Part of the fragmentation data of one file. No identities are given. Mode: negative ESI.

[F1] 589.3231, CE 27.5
75.0087 = 100.0,
72.9930 = 2.0,
279.2321 = 2.0

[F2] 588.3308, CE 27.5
277.2171 = 100.0,
59.0138 = 37.0,
514.2931 = 22.4,
78.9590 = 7.8,
278.2207 = 7.3,
152.9958 = 4.5,
588.3324 = 2.7,
515.2964 = 2.4

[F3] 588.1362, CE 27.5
160.0405 = 100.0,
366.0829 = 44.1,
204.0302 = 5.0,
161.0441 = 3.6,
116.0507 = 3.0,
367.0872 = 2.7

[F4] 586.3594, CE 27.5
61.9883 = 100.0,
279.2328 = 21.0,
78.9591 = 20.1,
171.1029 = 14.0,
152.9961 = 13.9,
415.2243 = 7.1,
82.9608 = 6.9,
80.9653 = 6.4,
307.0953 = 3.4,
433.2329 = 3.1,
96.9698 = 3.0,
108.0815 = 2.9,
318.3347 = 2.7,
59.9855 = 2.5

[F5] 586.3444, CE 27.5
61.9883 = 100.0,
135.0454 = 5.2,
59.0138 = 4.5,
149.0094 = 3.6,
179.0349 = 3.3,
249.1133 = 3.0,
87.0089 = 2.9,
71.0138 = 2.1

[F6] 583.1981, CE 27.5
78.9590 = 100.0,
583.1987 = 94.8,
196.8948 = 44.1,
115.9208 = 41.2,
152.9959 = 36.6,
179.8922 = 31.2,
116.9286 = 26.9,
236.9260 = 23.6,
180.9002 = 23.5,
99.9258 = 11.0,
255.2329 = 9.3,
235.9184 = 8.9,
178.8846 = 8.1,
492.1596 = 8.1,
475.1557 = 7.9,
172.9548 = 6.6,
96.9697 = 6.1,
535.1772 = 6.1

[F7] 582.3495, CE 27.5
61.9883 = 100.0,
80.9652 = 13.6,
94.9809 = 3.0,
225.0067 = 2.7,
79.9572 = 2.6,
164.9866 = 2.1

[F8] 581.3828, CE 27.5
526.6781 = 100.0,
61.9884 = 96.7,
366.8255 = 70.1,
386.1124 = 68.6,
92.8830 = 64.8,
131.1698 = 64.3,
137.0324 = 62.3

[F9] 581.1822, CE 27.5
78.9590 = 100.0,
581.1818 = 82.8,
196.8949 = 46.8,
179.8921 = 40.8,
115.9208 = 36.6,
116.9286 = 30.1,
236.9261 = 29.0,
152.9959 = 27.5,
180.9004 = 26.9,
171.0062 = 12.2,
178.8843 = 12.0,
99.9259 = 10.8,
235.9183 = 10.2,
563.1680 = 8.9,
310.9632 = 8.4,
172.9547 = 7.5,
205.9076 = 6.9,
473.1394 = 6.9

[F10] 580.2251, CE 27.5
61.9883 = 100.0

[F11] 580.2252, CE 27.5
61.9883 = 100.0,
135.0453 = 6.0,
59.0138 = 4.7,
71.0140 = 2.9,
89.0244 = 2.7,
359.0979 = 2.1,
269.0452 = 2.0

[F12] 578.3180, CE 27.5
61.9883 = 100.0,
80.9652 = 12.0,
225.0076 = 3.7,
94.9809 = 3.0,
164.9863 = 2.3

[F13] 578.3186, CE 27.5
61.9884 = 100.0,
80.9653 = 8.6,
94.9809 = 2.1,
225.0079 = 2.1

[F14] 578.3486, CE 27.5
61.9882 = 100.0,
515.3518 = 40.7,
339.2324 = 23.0,
287.8852 = 11.0,
393.6870 = 10.8

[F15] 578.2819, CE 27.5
61.9883 = 100.0,
284.0644 = 8.5,
59.0138 = 7.5,
283.0609 = 5.8,
502.1986 = 5.8,
546.1879 = 5.5,
269.0408 = 4.2,
268.0369 = 3.8,
71.0138 = 2.2,
134.0612 = 2.2,
135.0454 = 2.0,
307.1081 = 2.0

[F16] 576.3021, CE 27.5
61.9883 = 100.0,
80.9651 = 2.0

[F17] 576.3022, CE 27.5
61.9883 = 100.0

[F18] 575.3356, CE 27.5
171.1027 = 100.0,
339.1213 = 53.3,
78.9591 = 14.2,
253.2170 = 11.5,
110.9852 = 9.6,
167.0115 = 9.3,
172.1061 = 4.2,
127.1127 = 3.4,
340.1250 = 3.2,
96.9601 = 3.0,
185.0218 = 2.2

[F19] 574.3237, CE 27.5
61.9884 = 100.0,
59.0137 = 2.8

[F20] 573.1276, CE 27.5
116.9286 = 100.0,
115.9208 = 26.1,
573.1255 = 21.9,
99.9258 = 15.8,
133.0507 = 12.3,
96.9601 = 6.3,
529.1390 = 5.9,
117.9287 = 4.7,
469.1177 = 3.3,
119.0501 = 3.2,
184.9180 = 3.2,
457.1348 = 3.0,
163.0403 = 2.7,
487.1278 = 2.7,
71.0138 = 2.4,
98.9559 = 2.4,
59.0137 = 2.0,
100.9338 = 2.0

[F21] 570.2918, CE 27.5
61.9883 = 100.0

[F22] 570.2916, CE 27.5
61.9883 = 100.0

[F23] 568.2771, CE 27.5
61.9883 = 100.0

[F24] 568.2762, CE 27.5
61.9883 = 100.0

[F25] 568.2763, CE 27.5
61.9883 = 100.0,
505.2813 = 2.3

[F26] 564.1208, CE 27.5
61.9883 = 100.0,
339.0720 = 46.8,
501.1251 = 17.8,
217.0501 = 7.1,
189.0559 = 6.2,
149.0610 = 5.9,
175.0405 = 4.9,
235.0611 = 4.1,
295.0819 = 3.7,
279.0511 = 3.4,
191.0710 = 3.2,
237.0403 = 3.2,
340.0767 = 3.1,
219.0300 = 2.9,
161.0608 = 2.8,
221.0450 = 2.4,
135.0457 = 2.1,
109.0298 = 2.0

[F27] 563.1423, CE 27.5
135.0452 = 100.0,
341.0876 = 8.3,
59.0138 = 5.2,
179.0350 = 5.1,
136.0485 = 3.3,
89.0244 = 2.6,
71.0137 = 2.5,
175.0398 = 2.3

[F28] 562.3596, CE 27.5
61.9883 = 100.0,
255.2331 = 24.6,
78.9589 = 17.1,
152.9958 = 14.8,
171.1024 = 9.0,
391.2234 = 6.2,
96.9600 = 3.7,
250.8972 = 3.5,
275.3317 = 3.5,
203.8159 = 3.2,
109.9115 = 2.9,
54.9939 = 2.8

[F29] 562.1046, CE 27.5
61.9883 = 100.0,
481.0986 = 22.3,
337.0564 = 12.0,
149.0608 = 9.2,
499.1093 = 7.5,
237.0400 = 6.0,
219.0294 = 4.0,
259.0250 = 3.4,
96.9601 = 2.8,
161.0240 = 2.7,
193.0500 = 2.3,
482.1010 = 2.2,
152.0115 = 2.1,
135.0453 = 2.0

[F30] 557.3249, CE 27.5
448.8381 = 100.0,
399.0891 = 92.7,
67.0524 = 81.8,
124.9853 = 81.2

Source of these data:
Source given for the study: Pterocarpus macrocarpus
MS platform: Q Exactive
Project: Reference metabolome of Pterocarpus macrocarpus, several tissues, redundant spectra removed
